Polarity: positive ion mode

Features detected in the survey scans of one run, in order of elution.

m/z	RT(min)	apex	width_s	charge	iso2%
595.581	15.31	4.4e1	4	-	-
618.597	15.32	6.4e1	10	1	-
559.503	15.32	4.5e1	9	-	-
415.310	15.32	4.1e1	11	-	-
644.493	15.32	4.0e1	5	-	-
684.620	15.32	4.0e1	5	-	-
562.534	15.33	9.9e1	6	-	-
604.578	15.33	7.9e1	8	-	-
512.409	15.33	7.8e1	4	-	-
366.321	15.33	6.8e1	11	-	-
541.457	15.33	5.2e1	5	-	-
660.643	15.33	4.1e1	11	-	-
607.597	15.33	4.0e1	4	-	-
603.563	15.33	3.6e1	5	-	-
111.326	15.33	3.3e1	20	-	-
172.988	15.33	3.0e1	5	-	-
532.484	15.34	1.1e2	24	-	-
492.455	15.34	1.1e2	69	-	-
410.352	15.34	1.0e2	12	-	-
284.915	15.34	9.8e1	8	-	-
498.503	15.34	7.7e1	18	-	-
464.420	15.34	6.9e1	6	-	-
487.382	15.34	6.8e1	13	-	-
110.019	15.34	6.6e1	52	-	-
547.499	15.34	6.3e1	2	-	-
527.437	15.34	6.1e1	24	-	-
516.459	15.34	5.5e1	5	-	-
610.621	15.34	5.5e1	4	-	-
561.514	15.34	5.2e1	12	-	-
149.952	15.34	5.0e1	7	-	-
616.590	15.34	5.0e1	5	-	-
411.362	15.34	4.6e1	8	-	-
621.608	15.34	3.7e1	3	-	-
473.379	15.34	3.5e1	5	-	-
412.382	15.34	3.3e1	8	-	-
145.958	15.35	7.5e1	38	-	-
540.542	15.35	7.4e1	5	-	-
371.104	15.35	7.4e1	8	-	-
455.432	15.35	4.8e1	4	-	-
472.488	15.35	3.9e1	9	-	-
544.488	15.36	7.7e1	5	-	-
273.168	15.36	3.9e1	23	-	-
372.108	15.36	3.7e1	3	-	-
485.498	15.36	3.1e1	6	-	-
647.620	15.36	2.9e1	5	-	-
542.439	15.36	8.2e1	4	-	-
594.588	15.36	7.8e1	5	-	-
533.480	15.36	7.3e1	9	-	-
511.498	15.36	6.1e1	6	-	-
456.454	15.36	5.8e1	14	-	-
447.367	15.36	4.2e1	16	-	-
407.339	15.36	4.1e1	4	-	-
660.505	15.36	3.7e1	7	-	-
554.188	15.36	3.6e1	5	-	-
663.462	15.36	3.4e1	5	-	-
441.357	15.37	8.4e1	4	-	-
451.395	15.37	4.7e1	4	-	-
593.277	15.37	3.7e1	6	-	-
591.566	15.37	3.7e1	7	-	-
568.197	15.37	3.5e1	5	-	-
671.583	15.37	3.5e1	5	-	-
377.323	15.37	3.2e1	5	-	-
137.968	15.37	3.0e1	3	-	-
495.468	15.38	7.5e1	21	-	-
585.506	15.38	6.5e1	5	-	-
286.908	15.38	5.6e1	25	-	-
496.402	15.38	5.2e1	4	-	-
662.653	15.38	4.7e1	8	-	-
453.416	15.38	4.5e1	6	-	-
433.351	15.38	4.3e1	8	-	-
393.316	15.38	3.5e1	3	-	-
256.912	15.38	3.4e1	10	-	-
672.643	15.38	3.4e1	4	-	-
427.393	15.38	3.2e1	4	-	-
751.519	15.38	3.0e1	5	-	-
493.452	15.39	7.7e1	21	-	-
401.295	15.39	7.7e1	5	-	-
519.467	15.39	7.4e1	11	-	-
335.280	15.39	7.2e1	12	-	-
453.786	15.39	7.0e1	16	-	-
475.401	15.39	7.0e1	33	-	-
577.539	15.39	6.9e1	4	-	-
531.464	15.39	6.3e1	6	-	-
391.296	15.39	4.8e1	8	-	-
599.513	15.39	4.7e1	8	-	-
437.377	15.39	4.7e1	9	-	-
103.960	15.39	3.4e1	10	-	-
438.389	15.40	9.6e1	10	-	-
600.513	15.40	8.9e1	4	-	-
141.961	15.40	8.5e1	15	-	-
540.454	15.40	8.3e1	8	-	-
555.460	15.40	5.7e1	8	-	-
513.419	15.40	5.6e1	6	-	-
467.428	15.40	5.5e1	8	-	-
494.810	15.40	5.5e1	5	-	-
554.571	15.40	5.1e1	5	1	-
637.639	15.40	4.6e1	2	-	-
485.491	15.40	3.8e1	14	-	-
575.417	15.40	3.2e1	4	-	-
424.370	15.41	9.2e1	6	-	-
590.567	15.41	8.8e1	8	-	-
521.483	15.41	8.3e1	11	-	-
512.419	15.41	7.9e1	16	-	-
485.385	15.41	6.2e1	3	-	-
541.451	15.41	4.8e1	6	-	-
357.259	15.41	4.6e1	4	-	-
674.658	15.41	4.0e1	5	-	-
605.588	15.41	3.9e1	7	-	-
471.479	15.41	3.9e1	4	-	-
183.969	15.41	3.6e1	9	-	-
618.585	15.42	7.7e1	8	-	-
445.324	15.42	7.5e1	5	-	-
543.456	15.42	7.2e1	3	-	-
476.419	15.42	6.1e1	5	-	-
394.352	15.42	4.7e1	3	-	-
760.591	15.42	3.3e1	5	-	-
583.483	15.42	3.2e1	5	-	-
704.533	15.42	3.1e1	3	-	-
504.455	15.42	8.4e1	20	-	-
540.442	15.42	7.9e1	8	-	-
423.353	15.42	7.2e1	4	-	-
476.411	15.42	7.0e1	3	-	-
477.414	15.42	5.9e1	13	-	-
602.569	15.42	5.6e1	7	-	-
616.465	15.42	4.8e1	4	-	-
415.304	15.42	4.3e1	4	-	-
927.259	15.42	3.1e1	9	-	-
598.505	15.43	8.0e1	4	-	-
484.487	15.43	7.6e1	17	-	-
547.489	15.43	6.7e1	5	-	-
142.991	15.43	6.3e1	10	-	-
422.364	15.43	6.3e1	4	-	-
313.239	15.43	4.0e1	6	-	-
620.600	15.44	7.8e1	5	-	-
401.289	15.44	7.8e1	24	-	-
483.461	15.44	5.9e1	8	-	-
596.613	15.44	5.7e1	10	-	-
650.656	15.44	5.5e1	6	-	-
514.441	15.44	5.3e1	5	-	-
429.324	15.44	4.3e1	7	-	-
638.659	15.44	4.1e1	7	-	-
647.643	15.44	3.6e1	4	-	-
367.320	15.44	2.9e1	3	-	-
556.467	15.45	9.4e1	10	-	-
615.508	15.45	7.6e1	4	-	-
561.520	15.45	6.6e1	5	-	-
557.465	15.45	5.6e1	4	-	-
582.599	15.45	5.5e1	3	-	-
664.665	15.45	4.7e1	5	-	-
581.586	15.45	4.6e1	11	-	-
394.345	15.45	4.5e1	5	-	-
286.914	15.45	3.9e1	4	-	-
644.485	15.45	3.7e1	4	-	-
471.356	15.45	3.6e1	6	-	-
549.509	15.46	9.2e1	6	-	-
563.531	15.46	8.2e1	6	-	-
594.599	15.46	7.6e1	6	-	-
622.631	15.46	7.2e1	9	-	-
589.542	15.46	5.8e1	15	-	-
457.355	15.46	5.5e1	9	-	-
575.540	15.46	5.4e1	6	-	-
383.235	15.46	4.4e1	6	-	-
291.254	15.46	3.6e1	27	-	-
686.656	15.46	3.3e1	6	-	-
138.979	15.46	3.0e1	11	-	-
336.303	15.46	2.9e1	5	-	-
201.981	15.46	2.9e1	4	-	-
538.529	15.47	1.1e2	4	-	-
497.475	15.47	8.8e1	4	-	-
495.470	15.47	8.0e1	10	-	-
473.364	15.47	5.0e1	5	-	-
282.279	15.47	3.5e1	9	-	-
804.613	15.47	3.0e1	3	-	-
526.433	15.47	1.1e2	11	-	-
579.564	15.47	8.5e1	3	-	-
498.506	15.47	7.7e1	7	-	-
463.396	15.47	6.4e1	11	-	-
502.429	15.47	5.1e1	6	-	-
407.336	15.47	4.2e1	3	-	-
434.375	15.47	3.7e1	7	-	-
338.343	15.47	3.6e1	7	-	-
678.700	15.47	3.4e1	7	-	-
690.683	15.47	3.0e1	5	-	-
556.454	15.48	1.0e2	3	-	-
422.372	15.48	7.3e1	10	-	-
408.366	15.48	6.6e1	7	-	-
245.883	15.48	5.4e1	14	-	-
597.519	15.48	4.4e1	6	-	-
302.903	15.48	3.3e1	13	-	-
509.480	15.49	9.7e1	5	-	-
544.482	15.49	9.0e1	6	-	-
284.913	15.49	8.5e1	15	-	-
464.416	15.49	8.1e1	9	-	-
616.582	15.49	7.6e1	8	-	-
559.506	15.49	5.9e1	5	-	-
437.377	15.49	5.6e1	7	-	-
462.402	15.49	4.7e1	6	-	-
442.436	15.49	3.8e1	7	-	-
351.272	15.49	3.5e1	6	-	-
426.408	15.49	3.4e1	3	-	-
692.698	15.49	3.3e1	3	-	-
499.400	15.50	5.5e1	14	-	-
488.410	15.50	5.0e1	7	-	-
514.527	15.50	3.4e1	5	-	-
499.514	15.50	3.1e1	4	-	-
410.351	15.51	9.8e1	9	-	-
454.379	15.51	9.8e1	5	-	-
505.460	15.51	7.4e1	5	-	-
484.492	15.51	7.0e1	5	-	-
636.632	15.51	7.0e1	3	-	-
616.473	15.51	5.9e1	6	-	-
660.642	15.51	5.2e1	5	-	-
494.817	15.51	4.9e1	8	-	-
663.470	15.51	4.7e1	10	-	-
664.682	15.51	4.5e1	4	-	-
393.319	15.51	3.1e1	4	-	-
518.469	15.52	1.2e2	16	-	-
521.490	15.52	9.3e1	10	-	-
424.375	15.52	9.1e1	5	-	-
565.537	15.52	7.4e1	4	-	-
142.995	15.52	6.7e1	8	-	-
515.426	15.52	6.3e1	5	-	-
476.415	15.52	6.1e1	8	-	-
450.403	15.52	6.0e1	16	-	-
672.534	15.52	5.3e1	6	-	-
541.449	15.52	4.1e1	4	-	-
363.296	15.52	3.6e1	4	-	-
633.616	15.52	3.5e1	6	-	-
183.967	15.52	3.1e1	3	-	-
271.277	15.53	9.3e1	8	-	-
509.489	15.53	9.3e1	18	-	-
618.585	15.53	7.8e1	5	-	-
483.473	15.53	5.3e1	3	-	-
453.782	15.53	5.1e1	7	-	-
595.598	15.53	4.5e1	8	-	-
415.306	15.53	4.4e1	4	-	-
486.393	15.53	4.3e1	7	-	-
497.486	15.53	7.6e1	7	-	-
587.523	15.53	6.6e1	5	-	-
703.546	15.53	4.2e1	7	-	-
583.607	15.53	3.3e1	5	-	-
547.386	15.53	3.0e1	6	-	-
464.422	15.54	7.9e1	9	-	-
543.446	15.54	5.9e1	4	-	-
591.555	15.54	5.7e1	9	-	-
456.456	15.54	5.5e1	10	-	-
589.554	15.54	5.1e1	4	-	-
371.273	15.54	4.8e1	8	-	-
566.562	15.55	1.1e2	26	1	-
590.559	15.55	1.1e2	17	-	-
580.568	15.55	1.0e2	5	-	-
542.442	15.55	9.9e1	7	-	-
335.282	15.55	9.3e1	15	-	-
526.539	15.55	9.2e1	18	-	-
549.517	15.55	8.9e1	10	-	-
608.609	15.55	8.1e1	7	-	-
525.517	15.55	7.7e1	23	-	-
575.533	15.55	7.5e1	4	-	-
593.577	15.55	6.6e1	7	-	-
391.298	15.55	6.4e1	4	-	-
435.366	15.55	6.2e1	12	-	-
603.557	15.55	5.0e1	4	-	-
426.402	15.55	4.2e1	9	-	-
678.257	15.55	3.6e1	16	-	-
623.636	15.55	3.6e1	3	-	-
510.393	15.55	3.2e1	4	-	-
622.612	15.56	7.8e1	6	-	-
634.621	15.56	7.1e1	5	-	-
165.994	15.56	4.5e1	7	-	-
149.950	15.56	4.2e1	4	-	-
627.557	15.56	3.9e1	4	-	-
429.321	15.56	3.9e1	2	-	-
367.310	15.56	3.7e1	5	-	-
532.489	15.57	1.1e2	13	-	-
498.401	15.57	9.3e1	20	-	-
582.590	15.57	7.7e1	6	-	-
602.567	15.57	7.0e1	5	-	-
646.625	15.57	6.8e1	8	-	-
380.334	15.57	6.4e1	15	-	-
638.661	15.57	5.0e1	6	-	-
621.623	15.57	4.7e1	5	-	-
661.645	15.57	3.7e1	6	-	-
351.267	15.57	3.4e1	4	-	-
412.382	15.57	3.4e1	5	-	-
395.342	15.57	3.3e1	5	-	-
500.419	15.57	3.2e1	5	-	-
498.502	15.58	1.2e2	59	1	29
466.429	15.58	1.0e2	10	-	-
438.384	15.58	9.6e1	5	-	-
441.352	15.58	5.9e1	9	-	-
494.809	15.58	4.4e1	7	-	-
527.533	15.58	4.4e1	4	-	-
382.336	15.58	3.5e1	5	-	-
747.573	15.58	3.5e1	3	-	-
217.109	15.58	3.0e1	5	-	-
547.497	15.58	1.0e2	12	-	-
606.593	15.58	9.4e1	22	-	-
509.481	15.58	9.0e1	6	-	-
487.379	15.58	7.9e1	4	-	-
554.561	15.58	7.7e1	15	-	-
394.352	15.58	5.5e1	10	-	-
586.461	15.58	5.2e1	4	-	-
455.422	15.58	4.0e1	3	-	-
444.355	15.58	3.3e1	5	-	-
589.535	15.59	5.6e1	3	-	-
453.416	15.59	5.5e1	11	-	-
659.518	15.59	5.5e1	7	-	-
472.485	15.59	2.9e1	8	-	-
596.603	15.60	7.1e1	11	-	-
610.620	15.60	7.0e1	4	-	-
491.434	15.60	6.4e1	7	-	-
503.436	15.60	5.8e1	7	-	-
477.424	15.60	5.5e1	5	-	-
660.633	15.60	5.2e1	6	-	-
674.657	15.60	4.5e1	10	-	-
717.554	15.60	3.8e1	5	-	-
529.438	15.61	8.7e1	4	-	-
577.547	15.61	7.9e1	7	-	-
451.391	15.61	6.8e1	4	-	-
489.412	15.61	6.4e1	5	-	-
605.575	15.61	6.3e1	6	-	-
149.025	15.61	5.9e1	25	-	-
448.377	15.61	5.0e1	4	-	-
377.313	15.61	4.4e1	3	-	-
730.564	15.61	4.3e1	3	-	-
555.564	15.61	4.1e1	7	-	-
291.250	15.61	3.9e1	3	-	-
635.634	15.61	3.9e1	6	-	-
446.351	15.61	3.9e1	4	-	-
553.446	15.61	3.5e1	4	-	-
608.605	15.62	1.1e2	6	-	-
542.443	15.62	9.3e1	3	-	-
702.542	15.62	8.9e1	11	-	-
624.639	15.62	6.9e1	12	-	-
615.495	15.62	6.7e1	5	-	-
449.382	15.62	6.7e1	10	-	-
593.584	15.62	6.2e1	4	-	-
409.356	15.62	5.1e1	11	-	-
658.640	15.62	4.1e1	9	-	-
747.587	15.62	3.7e1	9	-	-
528.546	15.62	3.7e1	8	-	-
451.399	15.63	6.4e1	7	-	-
540.447	15.63	6.0e1	12	-	-
623.620	15.63	5.1e1	10	-	-
790.596	15.63	4.4e1	12	-	-
511.502	15.64	1.0e2	19	-	-
424.365	15.64	9.3e1	7	-	-
485.384	15.64	9.3e1	12	-	-
530.462	15.64	9.2e1	16	-	-
584.504	15.64	8.9e1	6	-	-
606.602	15.64	8.8e1	7	-	-
497.481	15.64	8.1e1	3	-	-
490.435	15.64	7.6e1	17	-	-
561.522	15.64	7.3e1	5	-	-
501.407	15.64	5.5e1	4	-	-
698.611	15.64	4.5e1	6	-	-
700.555	15.64	4.3e1	3	-	-
498.407	15.64	9.4e1	3	-	-
479.435	15.64	7.5e1	6	-	-
463.399	15.64	7.2e1	2	-	-
142.992	15.64	4.8e1	18	-	-
368.312	15.64	3.8e1	16	-	-
647.632	15.64	3.7e1	4	-	-
467.356	15.64	3.5e1	4	-	-
553.548	15.65	8.3e1	9	-	-
599.529	15.65	6.6e1	6	-	-
648.640	15.65	6.4e1	10	-	-
517.445	15.65	6.3e1	5	-	-
515.421	15.65	5.7e1	6	-	-
575.412	15.65	4.9e1	6	-	-
488.416	15.65	4.7e1	2	-	-
407.342	15.65	4.4e1	9	-	-
313.239	15.65	4.3e1	9	-	-
291.257	15.65	3.9e1	5	-	-
428.420	15.65	3.4e1	5	-	-
427.399	15.65	3.4e1	2	-	-
611.521	15.65	3.3e1	5	-	-
438.391	15.66	9.6e1	8	-	-
545.475	15.66	8.9e1	8	-	-
565.547	15.66	8.6e1	7	-	-
642.555	15.66	8.4e1	4	-	-
437.375	15.66	6.7e1	9	-	-
145.960	15.66	6.7e1	4	-	-
411.366	15.66	6.4e1	5	-	-
638.651	15.66	6.2e1	4	-	-
421.352	15.66	6.2e1	25	-	-
415.304	15.66	5.8e1	10	-	-
663.465	15.66	4.6e1	4	-	-
444.348	15.66	4.0e1	5	-	-
617.487	15.66	3.9e1	4	-	-
353.289	15.66	3.7e1	4	-	-
366.321	15.67	8.6e1	19	-	-
484.483	15.67	8.1e1	3	-	-
422.364	15.67	6.3e1	7	-	-
514.432	15.67	5.7e1	7	-	-
433.354	15.67	5.3e1	13	-	-
582.496	15.67	4.9e1	6	-	-
399.309	15.67	4.7e1	3	-	-
617.589	15.67	4.6e1	10	-	-
448.388	15.67	4.2e1	4	-	-
